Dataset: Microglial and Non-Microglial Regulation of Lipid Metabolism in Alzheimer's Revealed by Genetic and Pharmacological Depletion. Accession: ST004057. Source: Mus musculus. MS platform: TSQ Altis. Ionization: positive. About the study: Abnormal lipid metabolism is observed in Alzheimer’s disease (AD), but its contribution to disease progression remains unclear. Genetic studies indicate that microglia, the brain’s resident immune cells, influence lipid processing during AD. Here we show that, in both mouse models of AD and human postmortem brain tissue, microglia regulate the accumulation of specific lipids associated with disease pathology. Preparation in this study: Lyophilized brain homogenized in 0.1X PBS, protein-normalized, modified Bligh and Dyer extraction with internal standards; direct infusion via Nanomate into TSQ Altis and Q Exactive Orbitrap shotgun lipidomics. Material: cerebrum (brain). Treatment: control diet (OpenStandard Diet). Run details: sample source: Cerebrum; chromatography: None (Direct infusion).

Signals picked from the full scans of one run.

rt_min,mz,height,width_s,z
0.35,229.0,6.0e6,4,1
0.35,233.0,2.1e6,4,1
0.35,227.0,1.3e6,4,1
0.35,225.0,1.2e6,4,-
0.35,226.0,6.8e5,4,-
0.35,235.0,6.7e5,4,-
0.35,379.2,5.7e5,4,-
0.35,237.0,4.1e5,4,-
0.35,169.0,3.3e5,7,-
0.35,173.0,3.3e5,5,-
0.35,302.1,2.4e5,7,-
0.35,159.0,2.2e5,9,-
0.35,448.1,2.0e5,5,1
0.35,339.1,1.7e5,5,-
0.35,232.0,1.5e5,5,-
0.35,355.1,1.5e5,4,-
0.35,483.2,1.3e5,5,1
0.35,356.6,1.3e5,3,1
0.35,544.2,1.1e5,5,-
0.35,357.1,1.1e5,6,-
0.35,482.3,1.1e5,5,-
0.35,414.1,1.1e5,5,-
0.35,415.3,7.6e4,9,-
0.35,497.3,7.4e4,6,-
0.35,416.0,7.3e4,4,-
0.35,499.1,6.6e4,5,-
0.35,447.2,6.3e4,4,-
0.35,537.2,5.4e4,4,-
0.35,192.0,5.1e4,8,-
0.35,445.1,4.4e4,5,-
0.35,403.7,4.3e4,4,-
0.35,462.3,3.8e4,4,-
0.35,501.2,3.5e4,4,-
0.35,594.4,3.0e4,4,-
0.35,451.2,2.8e4,4,-
0.35,593.8,2.6e4,7,-
0.35,433.8,2.3e4,9,-
0.35,588.7,2.2e4,9,-
0.35,592.5,1.5e4,9,-
0.35,430.6,1.4e4,6,-
0.35,562.5,9.4e3,5,-
0.36,289.1,1.1e6,3,1
0.36,297.1,2.9e5,4,-
0.36,153.0,2.8e5,5,1
0.36,299.1,1.9e5,5,-
0.36,392.1,1.6e5,6,-
0.36,391.4,1.5e5,6,1
0.36,194.0,1.4e5,4,-
0.36,300.0,1.3e5,4,-
0.36,296.1,9.2e4,4,-
0.36,558.2,6.4e4,5,1
0.36,435.3,5.2e4,4,-
0.36,436.3,5.0e4,8,-
0.36,557.3,4.9e4,3,-
0.36,508.9,1.9e4,9,-
0.36,459.5,1.2e4,5,-
0.36,515.5,1.1e4,6,-
0.36,457.5,8.5e3,5,-
0.38,251.1,4.6e5,4,-
0.38,293.1,2.0e5,5,-
0.38,471.2,1.7e5,4,1
0.38,247.1,1.6e5,4,1
0.38,470.3,9.3e4,4,-
0.38,402.0,8.0e4,5,-
0.38,596.3,4.0e4,5,-
0.38,474.1,3.8e4,5,-
0.38,575.5,3.6e4,4,-
0.38,567.3,3.2e4,9,-
0.38,534.9,2.8e4,4,-
0.38,504.7,2.5e4,4,-
0.39,253.0,4.5e5,4,-
0.39,343.2,2.6e5,4,-
0.39,256.1,2.0e5,4,-
0.39,252.0,1.7e5,4,-
0.39,257.0,1.5e5,4,1
0.39,397.1,1.3e5,4,-
0.39,344.1,1.2e5,4,-
0.39,345.1,1.1e5,4,1
0.39,396.1,1.0e5,4,-
0.39,188.0,9.3e4,4,-
0.39,391.0,6.6e4,5,-
0.39,540.2,6.3e4,5,-
0.39,189.0,6.0e4,6,-
0.39,342.1,5.4e4,4,-
0.39,356.3,5.3e4,5,-
0.39,502.5,5.2e4,7,-
0.39,539.3,5.1e4,4,-
0.39,467.9,4.3e4,5,-
0.39,509.3,3.8e4,4,-
0.39,511.1,3.6e4,5,-
0.39,554.5,3.4e4,5,-
0.39,442.7,3.1e4,8,1
0.39,514.2,2.6e4,5,-
0.39,538.7,1.1e4,6,-
0.39,486.5,8.9e3,20,-
0.41,349.1,1.7e6,23,-
0.41,239.0,8.4e5,4,-
0.41,197.0,6.4e5,4,1
0.41,348.2,2.9e5,4,-
0.41,437.2,1.5e5,4,1
0.41,180.0,1.1e5,4,-
0.41,383.3,9.8e4,5,-
0.41,538.2,6.3e4,8,-
0.41,384.1,5.4e4,6,-
0.41,580.2,4.1e4,4,1
0.41,550.4,3.1e4,11,-
0.41,490.3,1.9e4,4,-
0.41,572.9,1.0e4,4,-
0.41,599.6,8.0e3,8,-
0.42,199.0,1.4e6,4,-
0.42,201.0,1.1e6,4,-
0.42,207.0,9.3e5,4,1
0.42,205.0,7.3e5,4,-
0.42,206.0,6.4e5,4,-
0.42,202.1,5.6e5,5,-
0.42,203.0,5.4e5,4,-
0.42,209.0,4.8e5,4,-
0.42,200.0,3.7e5,5,-
0.42,204.0,2.1e5,4,-
0.42,542.2,6.7e4,3,-
0.42,418.1,5.8e4,5,-
0.42,434.2,4.2e4,5,-
0.42,597.3,3.5e4,6,-
0.42,484.3,2.2e4,5,-
0.42,336.4,2.1e4,14,-
0.44,337.0,2.3e6,5,1
0.44,479.3,1.4e5,4,1
0.44,468.2,1.2e5,8,-
0.44,464.2,1.1e5,5,-
0.44,469.2,9.2e4,5,-
0.44,361.1,7.8e4,4,-
0.44,548.3,7.5e4,5,-
0.44,360.1,5.7e4,5,-
0.44,410.2,4.1e4,5,-
0.44,583.3,4.0e4,5,-
0.44,562.2,3.6e4,5,-
0.44,411.2,2.9e4,6,-
0.44,429.7,2.2e4,5,-
0.44,530.6,1.2e4,5,-
0.45,243.0,3.9e5,4,-
0.45,375.1,1.9e5,4,-
0.45,374.3,8.0e4,5,-
0.45,455.2,7.2e4,5,-
0.45,410.9,4.0e4,7,-
0.45,398.2,3.2e4,5,-
0.45,579.0,2.2e4,8,-
0.45,260.1,1.9e4,8,-
0.45,443.3,1.8e4,4,-
0.47,497.2,4.4e5,4,1
0.47,356.7,3.8e5,5,-
0.47,499.2,3.5e5,4,-
0.47,501.2,2.6e5,5,-
0.47,295.1,2.0e5,4,1
0.47,494.2,1.3e5,3,-
0.47,496.4,1.2e5,4,-
0.47,493.3,1.0e5,3,-
0.47,322.1,8.1e4,4,-
0.47,170.0,7.9e4,4,-
0.47,503.2,7.8e4,5,1
0.47,419.2,7.6e4,5,-
0.47,495.2,7.5e4,5,-
0.47,476.0,6.8e4,6,-
0.47,292.1,5.0e4,4,-
0.47,294.1,4.2e4,4,-
0.47,475.2,4.2e4,4,-
0.47,459.6,7.4e3,5,-
0.48,233.0,5.8e5,4,1
0.48,598.3,2.1e5,5,-
0.48,599.3,1.7e5,5,-
0.48,297.1,1.6e5,4,-
0.48,478.1,7.5e4,4,-
0.48,449.3,7.0e4,4,1
0.48,532.2,6.9e4,4,-
0.48,425.3,6.7e4,4,-
0.48,232.1,5.8e4,4,-
0.48,477.1,5.3e4,4,-
